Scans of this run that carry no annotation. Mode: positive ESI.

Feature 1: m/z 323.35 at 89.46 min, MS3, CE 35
118.968 | 7 / 121.192 | 6 / 130.883 | 9 / 134.965 | 6 / 155.197 | 7 / 162.849 | 9 / 165.190 | 10 / 168.997 | 30 / 178.883 | 6 / 183.049 | 100
191.244 | 6 / 197.105 | 49 / 205.130 | 8 / 221.090 | 11 / 245.270 | 36 / 247.299 | 34 / 255.018 | 6 / 264.942 | 6 / 281.244 | 12 / 287.331 | 39
295.126 | 14 / 305.345 | 70

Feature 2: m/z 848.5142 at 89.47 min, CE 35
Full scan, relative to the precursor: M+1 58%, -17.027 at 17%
313.156 | 4 / 373.248 | 9 / 417.190 | 4 / 727.329 | 16 / 743.336 | 5 / 787.457 | 5 / 831.273 | 100

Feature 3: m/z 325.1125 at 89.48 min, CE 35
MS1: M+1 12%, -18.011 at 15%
136.959 | 4 / 144.958 | 5 / 162.813 | 7 / 235.156 | 5 / 253.127 | 5 / 258.761 | 17 / 268.191 | 76 / 269.189 | 77 / 271.115 | 23 / 288.828 | 100
307.204 | 33

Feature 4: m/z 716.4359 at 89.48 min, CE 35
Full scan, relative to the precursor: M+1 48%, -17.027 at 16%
373.273 | 7 / 417.052 | 4 / 595.322 | 16 / 699.334 | 100

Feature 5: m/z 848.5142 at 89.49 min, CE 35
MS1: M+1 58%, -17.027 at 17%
373.291 | 13 / 417.055 | 7 / 595.239 | 4 / 727.425 | 16 / 728.401 | 9 / 787.313 | 7 / 813.183 | 11 / 831.268 | 100 / 832.250 | 85

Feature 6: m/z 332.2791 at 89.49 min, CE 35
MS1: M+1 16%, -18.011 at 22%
134.871 | 10 / 137.073 | 8 / 138.138 | 8 / 151.192 | 10 / 176.847 | 8 / 195.209 | 24 / 203.168 | 15 / 213.090 | 16 / 225.114 | 10 / 227.222 | 23
239.223 | 22 / 254.838 | 16 / 261.144 | 27 / 279.313 | 88 / 283.107 | 40 / 290.804 | 11 / 296.078 | 33 / 297.144 | 8 / 301.039 | 14 / 311.051 | 8
314.224 | 100 / 315.081 | 79

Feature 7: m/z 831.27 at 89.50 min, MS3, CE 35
260.283 | 100 / 299.162 | 11 / 315.350 | 31 / 373.058 | 59 / 401.197 | 20 / 483.655 | 20 / 491.167 | 32 / 593.514 | 43 / 595.216 | 44 / 637.044 | 44
639.177 | 51 / 655.265 | 22 / 727.226 | 96 / 743.368 | 44 / 813.271 | 36

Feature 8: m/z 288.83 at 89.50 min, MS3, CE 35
146.824 | 58 / 225.231 | 98 / 229.031 | 36 / 252.836 | 63 / 258.883 | 100

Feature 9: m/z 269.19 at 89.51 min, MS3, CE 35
166.805 | 5 / 183.244 | 4 / 196.164 | 6 / 211.931 | 33 / 213.077 | 100

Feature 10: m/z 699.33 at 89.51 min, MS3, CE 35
220.052 | 11 / 224.895 | 21 / 251.471 | 11 / 266.688 | 7 / 267.473 | 6 / 299.189 | 10 / 311.427 | 19 / 315.105 | 8 / 329.228 | 8 / 373.336 | 37
374.842 | 6 / 416.915 | 10 / 445.050 | 7 / 463.318 | 26 / 491.147 | 12 / 504.735 | 13 / 507.597 | 14 / 551.293 | 19 / 595.229 | 100 / 611.495 | 11
655.308 | 15 / 655.930 | 12

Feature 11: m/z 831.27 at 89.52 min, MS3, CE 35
248.955 | 30 / 339.209 | 55 / 466.380 | 86 / 507.064 | 39 / 518.483 | 28 / 533.358 | 100 / 567.477 | 72 / 639.162 | 79 / 727.355 | 32

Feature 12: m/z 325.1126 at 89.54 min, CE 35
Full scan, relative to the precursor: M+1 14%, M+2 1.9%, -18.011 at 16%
144.845 | 9 / 162.813 | 6 / 216.772 | 6 / 229.279 | 6 / 240.880 | 5 / 252.762 | 13 / 258.155 | 5 / 259.005 | 6 / 268.174 | 97 / 269.204 | 77
271.058 | 40 / 288.035 | 13 / 288.954 | 100 / 307.158 | 41

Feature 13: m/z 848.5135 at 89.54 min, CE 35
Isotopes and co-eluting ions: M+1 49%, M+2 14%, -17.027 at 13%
276.992 | 6 / 309.126 | 6 / 373.186 | 7 / 441.145 | 8 / 523.189 | 5 / 681.519 | 5 / 727.361 | 14 / 743.484 | 5 / 824.406 | 4 / 831.342 | 100

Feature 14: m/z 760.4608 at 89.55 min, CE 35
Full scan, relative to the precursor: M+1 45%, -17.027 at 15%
549.468 | 7 / 551.126 | 7 / 593.361 | 4 / 639.506 | 12 / 743.201 | 100

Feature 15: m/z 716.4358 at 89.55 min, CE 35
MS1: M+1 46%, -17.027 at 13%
373.229 | 9 / 417.172 | 4 / 595.198 | 13 / 699.270 | 100

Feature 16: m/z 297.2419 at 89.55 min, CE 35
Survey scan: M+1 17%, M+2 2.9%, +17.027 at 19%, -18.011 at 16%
197.011 | 6 / 210.996 | 5 / 225.197 | 6 / 239.175 | 23 / 261.105 | 5 / 279.169 | 100

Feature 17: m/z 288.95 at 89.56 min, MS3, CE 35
128.708 | 55 / 223.035 | 100 / 253.406 | 83

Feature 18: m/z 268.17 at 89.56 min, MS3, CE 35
212.070 | 100

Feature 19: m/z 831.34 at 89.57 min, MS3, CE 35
249.421 | 20 / 277.176 | 66 / 355.433 | 16 / 373.367 | 100 / 397.232 | 38 / 402.121 | 11 / 463.321 | 35 / 491.298 | 11 / 504.974 | 9 / 561.710 | 42
727.441 | 95 / 743.455 | 40 / 787.260 | 47

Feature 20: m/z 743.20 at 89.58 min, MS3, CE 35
218.934 | 18 / 224.974 | 53 / 267.116 | 9 / 269.253 | 21 / 310.963 | 36 / 329.491 | 51 / 346.469 | 16 / 359.336 | 23 / 444.787 | 31 / 507.251 | 55
551.135 | 85 / 611.633 | 20 / 639.389 | 100 / 655.350 | 26 / 699.335 | 42

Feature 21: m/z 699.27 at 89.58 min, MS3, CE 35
215.194 | 29 / 224.883 | 13 / 232.613 | 16 / 237.300 | 34 / 269.094 | 33 / 277.198 | 14 / 295.446 | 7 / 373.277 | 100 / 399.231 | 14 / 400.732 | 12
417.050 | 14 / 419.188 | 13 / 463.255 | 70 / 489.131 | 8 / 551.442 | 8 / 577.396 | 10 / 593.163 | 41 / 594.920 | 65 / 595.800 | 32 / 611.130 | 10
636.661 | 6 / 681.438 | 18

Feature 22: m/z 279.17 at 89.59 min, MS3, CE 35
95.004 | 29 / 109.077 | 9 / 111.093 | 15 / 120.822 | 29 / 124.987 | 11 / 126.986 | 10 / 144.936 | 13 / 150.796 | 8 / 161.034 | 30 / 163.032 | 21
168.890 | 17 / 173.155 | 8 / 175.109 | 17 / 182.944 | 17 / 201.197 | 13 / 202.899 | 10 / 204.944 | 11 / 217.171 | 14 / 221.235 | 78 / 237.202 | 26
249.271 | 7 / 261.370 | 100

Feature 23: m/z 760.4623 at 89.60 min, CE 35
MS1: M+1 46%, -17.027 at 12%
373.175 | 6 / 416.865 | 7 / 639.225 | 15 / 742.808 | 24 / 743.422 | 100

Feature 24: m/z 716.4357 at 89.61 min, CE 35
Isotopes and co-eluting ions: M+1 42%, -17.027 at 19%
595.389 | 15 / 699.284 | 100

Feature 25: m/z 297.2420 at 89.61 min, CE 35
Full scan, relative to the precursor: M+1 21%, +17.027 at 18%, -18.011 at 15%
168.987 | 4 / 183.063 | 4 / 197.094 | 5 / 221.178 | 5 / 237.196 | 6 / 239.093 | 23 / 243.151 | 5 / 261.150 | 5 / 279.145 | 100

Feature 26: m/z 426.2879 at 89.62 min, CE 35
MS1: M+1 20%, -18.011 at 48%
206.203 | 6 / 239.269 | 5 / 284.893 | 5 / 298.332 | 6 / 322.963 | 7 / 325.995 | 8 / 327.206 | 6 / 332.986 | 17 / 339.265 | 12 / 339.872 | 8
359.355 | 5 / 363.142 | 13 / 365.399 | 14 / 387.167 | 13 / 390.367 | 11 / 391.085 | 18 / 395.079 | 6 / 406.854 | 10 / 407.695 | 27 / 408.378 | 100
409.299 | 32 / 416.683 | 8

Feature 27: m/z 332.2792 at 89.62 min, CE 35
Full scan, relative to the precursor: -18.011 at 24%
94.866 | 12 / 109.137 | 12 / 137.099 | 9 / 137.917 | 39 / 151.174 | 33 / 155.084 | 40 / 184.989 | 20 / 199.064 | 17 / 204.068 | 38 / 211.065 | 18
227.019 | 10 / 228.122 | 13 / 238.743 | 23 / 243.073 | 35 / 253.214 | 13 / 261.147 | 32 / 279.178 | 47 / 290.182 | 17 / 297.369 | 38 / 301.191 | 16
314.158 | 100 / 315.070 | 58

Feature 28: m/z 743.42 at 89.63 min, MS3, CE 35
322.757 | 62 / 445.363 | 85 / 489.474 | 66 / 550.988 | 36 / 593.156 | 41 / 595.456 | 43 / 724.496 | 50 / 725.441 | 100

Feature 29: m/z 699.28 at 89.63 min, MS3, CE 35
222.949 | 6 / 225.351 | 28 / 249.218 | 6 / 302.889 | 12 / 311.448 | 8 / 313.410 | 5 / 329.419 | 8 / 330.714 | 15 / 339.255 | 6 / 373.100 | 27
383.133 | 11 / 401.300 | 7 / 419.342 | 5 / 595.198 | 100 / 595.845 | 5 / 611.444 | 13 / 634.000 | 7 / 637.436 | 22 / 655.479 | 31

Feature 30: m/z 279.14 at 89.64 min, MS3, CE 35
95.016 | 11 / 96.904 | 9 / 109.003 | 7 / 113.010 | 11 / 120.911 | 6 / 122.663 | 7 / 125.116 | 6 / 140.931 | 8 / 149.097 | 13 / 150.727 | 6
152.824 | 9 / 163.092 | 11 / 166.965 | 9 / 168.942 | 6 / 183.043 | 40 / 189.089 | 29 / 203.086 | 25 / 206.744 | 9 / 221.264 | 39 / 237.255 | 16
243.291 | 30 / 261.190 | 100

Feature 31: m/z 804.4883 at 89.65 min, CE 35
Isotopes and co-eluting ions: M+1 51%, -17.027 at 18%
353.100 | 6 / 417.270 | 7 / 683.315 | 28 / 743.021 | 5 / 768.873 | 5 / 787.357 | 100

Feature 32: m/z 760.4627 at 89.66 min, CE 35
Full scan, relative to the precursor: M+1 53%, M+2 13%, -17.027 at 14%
417.137 | 4 / 639.240 | 10 / 699.353 | 4 / 743.257 | 100

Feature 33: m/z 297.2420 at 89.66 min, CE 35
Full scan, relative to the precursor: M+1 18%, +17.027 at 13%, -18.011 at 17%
108.958 | 4 / 197.134 | 7 / 225.092 | 7 / 239.116 | 39 / 261.030 | 5 / 279.214 | 100

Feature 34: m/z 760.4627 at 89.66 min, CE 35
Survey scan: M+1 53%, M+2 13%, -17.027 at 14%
308.963 | 4 / 639.200 | 5 / 640.259 | 10 / 743.506 | 32 / 744.323 | 100

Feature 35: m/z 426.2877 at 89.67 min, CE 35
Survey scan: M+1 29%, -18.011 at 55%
181.154 | 7 / 209.055 | 5 / 223.244 | 8 / 262.252 | 7 / 266.829 | 6 / 273.249 | 5 / 281.179 | 7 / 315.078 | 9 / 339.131 | 14 / 356.200 | 6
360.223 | 6 / 363.369 | 5 / 365.354 | 14 / 368.310 | 13 / 372.813 | 11 / 389.997 | 12 / 390.978 | 27 / 402.884 | 9 / 407.499 | 32 / 408.235 | 100
409.320 | 31 / 410.383 | 6

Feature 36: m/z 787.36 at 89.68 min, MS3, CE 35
265.166 | 16 / 311.373 | 43 / 313.214 | 49 / 315.224 | 90 / 373.265 | 37 / 441.303 | 51 / 463.205 | 53 / 507.802 | 51 / 551.638 | 58 / 637.512 | 58
683.419 | 88 / 743.490 | 100

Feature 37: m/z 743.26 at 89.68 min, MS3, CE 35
225.160 | 60 / 295.592 | 14 / 313.055 | 80 / 328.902 | 28 / 417.291 | 27 / 419.193 | 43 / 463.057 | 21 / 637.216 | 100 / 639.261 | 95 / 655.394 | 43
699.506 | 100 / 725.525 | 72

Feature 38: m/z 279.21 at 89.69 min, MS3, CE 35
109.018 | 7 / 121.172 | 10 / 135.049 | 14 / 137.009 | 10 / 144.980 | 9 / 147.152 | 11 / 149.192 | 7 / 153.079 | 9 / 160.980 | 8 / 165.091 | 8
168.970 | 22 / 173.265 | 13 / 176.698 | 9 / 183.094 | 14 / 189.050 | 8 / 197.011 | 19 / 203.315 | 12 / 221.148 | 43 / 223.332 | 14 / 237.242 | 27
243.168 | 25 / 261.314 | 100

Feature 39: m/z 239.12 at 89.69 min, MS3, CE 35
94.900 | 38 / 97.042 | 16 / 107.098 | 13 / 132.953 | 13 / 142.959 | 11 / 155.138 | 14 / 165.125 | 39 / 203.308 | 100 / 211.262 | 15 / 221.224 | 70

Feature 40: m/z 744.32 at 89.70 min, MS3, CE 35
225.162 | 71 / 311.282 | 29 / 344.341 | 23 / 420.229 | 43 / 620.668 | 47 / 639.221 | 100 / 640.425 | 43

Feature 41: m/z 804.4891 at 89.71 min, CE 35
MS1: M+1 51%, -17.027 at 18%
373.218 | 5 / 683.372 | 17 / 787.265 | 100

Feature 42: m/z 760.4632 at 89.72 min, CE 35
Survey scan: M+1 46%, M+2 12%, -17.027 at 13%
536.278 | 4 / 638.280 | 5 / 640.280 | 21 / 743.269 | 13 / 744.313 | 100

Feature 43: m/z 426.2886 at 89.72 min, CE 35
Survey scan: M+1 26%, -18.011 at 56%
131.075 | 5 / 208.968 | 4 / 281.099 | 15 / 285.080 | 8 / 297.126 | 7 / 339.376 | 4 / 357.439 | 5 / 365.308 | 12 / 379.006 | 5 / 385.233 | 8
388.056 | 8 / 391.012 | 20 / 395.271 | 4 / 408.045 | 100

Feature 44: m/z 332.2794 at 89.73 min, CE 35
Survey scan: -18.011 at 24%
97.908 | 6 / 121.063 | 10 / 123.067 | 8 / 167.110 | 14 / 197.062 | 20 / 203.076 | 13 / 219.990 | 8 / 222.831 | 11 / 225.116 | 12 / 235.932 | 8
239.279 | 43 / 242.214 | 17 / 250.104 | 15 / 251.161 | 10 / 253.158 | 16 / 254.000 | 15 / 261.273 | 13 / 279.240 | 82 / 286.205 | 14 / 311.127 | 9
314.311 | 100 / 315.081 | 55

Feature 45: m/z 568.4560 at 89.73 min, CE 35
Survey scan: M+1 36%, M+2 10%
311.385 | 10 / 368.370 | 100

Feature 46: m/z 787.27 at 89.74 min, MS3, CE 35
269.078 | 5 / 353.041 | 8 / 355.118 | 11 / 373.105 | 10 / 416.915 | 39 / 442.795 | 16 / 460.793 | 7 / 489.049 | 7 / 496.261 | 16 / 681.449 | 9
683.248 | 100 / 769.199 | 6

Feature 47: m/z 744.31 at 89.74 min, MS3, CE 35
226.101 | 43 / 235.245 | 35 / 250.022 | 38 / 251.106 | 18 / 265.086 | 21 / 280.477 | 23 / 313.127 | 74 / 329.429 | 43 / 357.334 | 27 / 416.273 | 33
417.182 | 44 / 492.290 | 40 / 506.731 | 62 / 534.356 | 100 / 596.402 | 72 / 622.702 | 33 / 637.888 | 33 / 639.393 | 53 / 640.312 | 17 / 655.534 | 29
656.478 | 30 / 700.503 | 34

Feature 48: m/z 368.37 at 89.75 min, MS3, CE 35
311.345 | 100

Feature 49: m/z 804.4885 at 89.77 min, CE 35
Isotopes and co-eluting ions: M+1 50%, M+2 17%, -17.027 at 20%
373.260 | 6 / 683.346 | 18 / 787.238 | 100

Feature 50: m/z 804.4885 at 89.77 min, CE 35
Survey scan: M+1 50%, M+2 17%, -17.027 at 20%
373.325 | 8 / 374.233 | 7 / 683.367 | 15 / 684.236 | 11 / 743.519 | 6 / 787.308 | 100 / 788.359 | 89

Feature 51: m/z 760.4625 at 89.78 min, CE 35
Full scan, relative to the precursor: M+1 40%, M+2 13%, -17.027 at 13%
374.342 | 5 / 418.247 | 6 / 639.421 | 6 / 640.367 | 13 / 700.203 | 7 / 743.187 | 18 / 744.362 | 100

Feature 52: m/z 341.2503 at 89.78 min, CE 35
120.930 | 5 / 135.071 | 5 / 247.262 | 4 / 323.361 | 100

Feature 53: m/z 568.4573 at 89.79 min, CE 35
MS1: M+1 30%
175.006 | 6 / 176.936 | 18 / 241.094 | 6 / 269.183 | 12 / 284.172 | 10 / 312.947 | 12 / 328.367 | 76 / 370.804 | 18 / 414.264 | 8 / 449.294 | 5
450.508 | 62 / 453.222 | 5 / 463.298 | 12 / 471.110 | 5 / 476.377 | 25 / 504.524 | 13 / 505.785 | 19 / 512.357 | 13 / 522.037 | 9 / 533.499 | 9
550.290 | 46 / 551.371 | 100

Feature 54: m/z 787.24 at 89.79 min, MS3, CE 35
269.018 | 29 / 373.275 | 80 / 403.133 | 40 / 417.167 | 39 / 419.629 | 37 / 445.479 | 41 / 485.173 | 18 / 595.527 | 20 / 645.402 | 40 / 683.345 | 100
743.150 | 54 / 743.812 | 29

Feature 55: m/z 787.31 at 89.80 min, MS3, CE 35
331.307 | 39 / 373.094 | 44 / 416.576 | 89 / 441.250 | 100 / 447.517 | 34 / 463.364 | 52 / 469.217 | 65 / 504.977 | 14 / 593.384 | 36 / 639.556 | 64
722.360 | 74 / 743.307 | 87

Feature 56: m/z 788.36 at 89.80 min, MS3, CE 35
418.408 | 31 / 463.629 | 15 / 523.335 | 21 / 638.282 | 100 / 682.526 | 34

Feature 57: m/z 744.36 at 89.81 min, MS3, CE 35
315.177 | 58 / 371.587 | 77 / 373.270 | 53 / 403.366 | 99 / 638.656 | 77 / 639.681 | 100

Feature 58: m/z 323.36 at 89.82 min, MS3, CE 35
117.050 | 6 / 123.011 | 5 / 132.980 | 6 / 135.096 | 20 / 139.264 | 13 / 154.898 | 17 / 168.990 | 73 / 171.235 | 9 / 180.971 | 12 / 183.124 | 100
189.098 | 8 / 191.173 | 8 / 193.002 | 7 / 197.233 | 18 / 207.087 | 13 / 219.181 | 11 / 241.231 | 13 / 245.323 | 23 / 247.015 | 19 / 265.386 | 15
287.316 | 9 / 305.174 | 90

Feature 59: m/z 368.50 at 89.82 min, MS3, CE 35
310.855 | 12 / 311.489 | 100

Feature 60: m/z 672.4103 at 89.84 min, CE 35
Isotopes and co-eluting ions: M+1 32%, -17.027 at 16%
417.240 | 5 / 551.311 | 14 / 655.326 | 100

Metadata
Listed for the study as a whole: food metagenome, blank sample
Instrument: LTQ-FT (Thermo Fisher Scientific)
Sample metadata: organism: food metagenome; food: Honey
Dataset: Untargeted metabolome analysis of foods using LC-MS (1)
